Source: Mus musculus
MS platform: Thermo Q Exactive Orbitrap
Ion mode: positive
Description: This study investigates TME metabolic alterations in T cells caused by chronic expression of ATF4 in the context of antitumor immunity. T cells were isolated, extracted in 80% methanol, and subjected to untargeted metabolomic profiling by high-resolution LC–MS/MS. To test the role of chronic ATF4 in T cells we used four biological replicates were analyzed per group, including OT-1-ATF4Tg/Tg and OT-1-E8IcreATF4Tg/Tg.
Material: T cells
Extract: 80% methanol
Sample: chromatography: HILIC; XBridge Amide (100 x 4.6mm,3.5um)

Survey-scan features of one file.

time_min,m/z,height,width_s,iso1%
13.92,269.1070,1.9e4,84,-
13.92,204.2261,1.8e4,10,-
13.95,261.1230,2.4e4,27,-
13.95,210.1001,2.2e4,50,-
13.95,215.2227,1.9e4,14,-
13.98,200.1027,4.8e4,361,-
13.98,272.1500,2.6e4,334,-
13.98,184.9197,2.5e4,98,-
13.98,278.8804,2.3e4,138,-
13.98,217.1543,2.2e4,117,-
13.98,202.8858,2.0e4,26,-
14.01,179.0634,8.4e4,516,-
14.01,152.0538,5.4e4,360,-
14.01,186.0871,1.9e4,21,-
14.01,153.0655,1.9e4,16,-
14.03,136.0616,3.3e5,526,-
14.03,118.0818,7.3e4,59,-
14.06,257.2219,5.0e4,21,-
14.06,132.1436,2.0e4,16,-
14.06,129.0740,1.7e4,39,-
14.06,118.1008,1.7e4,17,-
14.09,156.1381,1.8e4,12,-
14.12,541.0238,1.5e5,36,-
14.12,164.0916,1.4e5,504,-
14.12,234.1484,4.9e4,355,-
14.12,546.9864,4.9e4,15,-
14.12,225.1229,3.5e4,231,-
14.12,565.9801,2.6e4,19,-
14.12,153.0651,2.2e4,12,-
14.12,124.0237,1.7e4,14,-
14.15,133.0792,4.7e4,150,-
14.15,173.0919,3.2e4,441,-
14.15,586.9922,2.4e4,10,-
14.15,132.0816,2.4e4,10,-
14.15,163.0863,1.9e4,166,-
14.18,132.1200,5.8e4,21,-
14.18,132.0844,5.5e4,26,-
14.18,117.0739,5.2e4,432,-
14.18,526.0018,2.9e4,31,-
14.21,132.0976,2.6e5,48,-
